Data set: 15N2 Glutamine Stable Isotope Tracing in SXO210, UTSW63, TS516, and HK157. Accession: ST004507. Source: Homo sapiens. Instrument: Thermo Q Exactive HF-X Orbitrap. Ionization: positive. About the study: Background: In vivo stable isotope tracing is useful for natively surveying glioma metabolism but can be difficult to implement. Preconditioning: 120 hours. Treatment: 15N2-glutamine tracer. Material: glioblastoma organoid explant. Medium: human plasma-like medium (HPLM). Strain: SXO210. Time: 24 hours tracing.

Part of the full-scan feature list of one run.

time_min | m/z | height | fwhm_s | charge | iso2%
8.45 | 246.155 | 1.0e5 | 9 | - | -
8.45 | 383.216 | 1.0e5 | 41 | - | -
8.45 | 194.154 | 7.0e4 | 24 | - | -
8.45 | 213.093 | 6.8e4 | 9 | - | -
8.45 | 405.983 | 6.4e4 | 8 | - | -
8.45 | 77.021 | 6.4e4 | 7 | - | -
8.45 | 91.088 | 6.1e4 | 30 | - | -
8.45 | 77.022 | 4.6e4 | 6 | - | -
8.47 | 179.048 | 1.7e5 | 9 | - | -
8.47 | 168.068 | 1.6e5 | 19 | - | -
8.47 | 374.035 | 1.5e5 | 9 | - | -
8.47 | 233.058 | 1.3e5 | 14 | - | -
8.47 | 184.120 | 1.2e5 | 16 | - | -
8.47 | 117.102 | 1.2e5 | 29 | - | -
8.47 | 100.021 | 1.1e5 | 13 | - | -
8.47 | 95.085 | 9.8e4 | 33 | - | -
8.47 | 162.021 | 9.4e4 | 9 | - | -
8.47 | 313.175 | 7.9e4 | 7 | - | -
8.47 | 207.017 | 7.4e4 | 48 | - | -
8.47 | 102.034 | 6.5e4 | 25 | - | -
8.49 | 346.046 | 9.3e5 | 10 | 1 | 6
8.49 | 80.049 | 2.9e5 | 11 | - | -
8.49 | 368.027 | 2.2e5 | 10 | - | -
8.49 | 136.021 | 1.7e5 | 51 | - | -
8.49 | 90.075 | 1.6e5 | 15 | - | -
8.49 | 114.055 | 9.6e4 | 33 | - | -
8.49 | 361.058 | 6.5e4 | 5 | - | -
8.49 | 404.176 | 4.8e4 | 8 | - | -
8.49 | 382.875 | 4.8e4 | 15 | - | -
8.49 | 77.804 | 3.9e4 | 13 | - | -
8.51 | 148.094 | 4.5e5 | 9 | - | -
8.51 | 148.027 | 4.1e5 | 9 | - | -
8.51 | 192.024 | 4.0e5 | 9 | - | -
8.51 | 148.065 | 2.8e5 | 10 | - | -
8.51 | 207.997 | 2.7e5 | 7 | - | -
8.51 | 225.210 | 2.4e5 | 14 | - | -
8.51 | 149.057 | 2.0e5 | 5 | - | -
8.51 | 148.054 | 1.4e5 | 8 | - | -
8.51 | 204.994 | 1.4e5 | 18 | - | -
8.51 | 148.050 | 1.2e5 | 10 | - | -
8.51 | 226.037 | 1.2e5 | 7 | - | -
8.51 | 170.042 | 1.1e5 | 6 | - | -
8.51 | 290.268 | 9.5e4 | 39 | - | -
8.51 | 131.033 | 9.2e4 | 8 | - | -
8.51 | 82.065 | 8.5e4 | 15 | - | -
8.51 | 170.096 | 7.9e4 | 24 | - | -
8.51 | 309.087 | 6.8e4 | 15 | - | -
8.51 | 186.016 | 6.1e4 | 8 | - | -
8.51 | 82.052 | 5.4e4 | 50 | - | -
8.51 | 190.107 | 4.3e4 | 13 | - | -
8.51 | 72.491 | 3.2e4 | 9 | - | -
8.53 | 72.081 | 9.0e5 | 24 | - | -
8.53 | 148.064 | 6.5e5 | 5 | - | -
8.53 | 148.026 | 4.5e5 | 9 | - | -
8.53 | 171.076 | 3.1e5 | 7 | - | -
8.53 | 85.028 | 2.4e5 | 14 | - | -
8.53 | 148.067 | 1.8e5 | 8 | - | -
8.53 | 148.072 | 1.8e5 | 9 | - | -
8.53 | 187.107 | 1.5e5 | 28 | - | -
8.53 | 419.314 | 1.5e5 | 14 | - | -
8.53 | 214.006 | 1.3e5 | 10 | - | -
8.53 | 148.075 | 1.2e5 | 7 | - | -
8.53 | 148.051 | 1.1e5 | 7 | - | -
8.53 | 148.046 | 9.4e4 | 7 | - | -
8.53 | 403.178 | 8.9e4 | 8 | - | -
8.53 | 229.979 | 8.7e4 | 9 | - | -
8.53 | 193.133 | 8.7e4 | 17 | - | -
8.53 | 185.091 | 6.6e4 | 7 | - | -
8.53 | 124.039 | 5.7e4 | 23 | - | -
8.53 | 115.094 | 5.2e4 | 16 | - | -
8.53 | 233.914 | 4.9e4 | 13 | - | -
8.53 | 590.424 | 4.9e4 | 28 | - | -
8.53 | 129.102 | 4.1e4 | 23 | - | -
8.55 | 148.071 | 1.7e5 | 9 | - | -
8.55 | 265.111 | 1.2e5 | 11 | - | -
8.55 | 245.112 | 9.0e4 | 14 | - | -
8.55 | 343.122 | 5.0e4 | 10 | - | -
8.56 | 212.153 | 1.1e5 | 24 | - | -
8.56 | 175.089 | 7.9e4 | 19 | - | -
8.56 | 165.113 | 5.5e4 | 39 | - | -
8.56 | 119.126 | 5.3e4 | 13 | - | -
8.58 | 204.086 | 3.8e5 | 9 | - | -
8.58 | 226.067 | 2.0e5 | 7 | - | -
8.58 | 239.094 | 1.9e5 | 10 | - | -
8.58 | 206.039 | 1.5e5 | 7 | - | -
8.58 | 360.148 | 1.5e5 | 11 | - | -
8.58 | 97.028 | 7.0e4 | 18 | - | -
8.58 | 314.145 | 5.0e4 | 18 | - | -
8.60 | 365.104 | 7.8e5 | 21 | 1 | -
8.60 | 116.070 | 7.5e5 | 9 | 1 | -
8.60 | 381.077 | 2.9e5 | 19 | - | -
8.60 | 119.118 | 9.4e4 | 9 | - | -
8.60 | 242.041 | 6.9e4 | 8 | - | -
8.60 | 123.078 | 6.2e4 | 11 | - | -
8.60 | 160.096 | 5.3e4 | 15 | - | -
8.60 | 208.990 | 4.7e4 | 10 | - | -
8.60 | 299.060 | 3.9e4 | 8 | - | -
8.62 | 162.037 | 1.0e5 | 9 | - | -
8.64 | 134.044 | 6.1e5 | 7 | - | -
8.64 | 134.117 | 3.3e5 | 44 | - | -
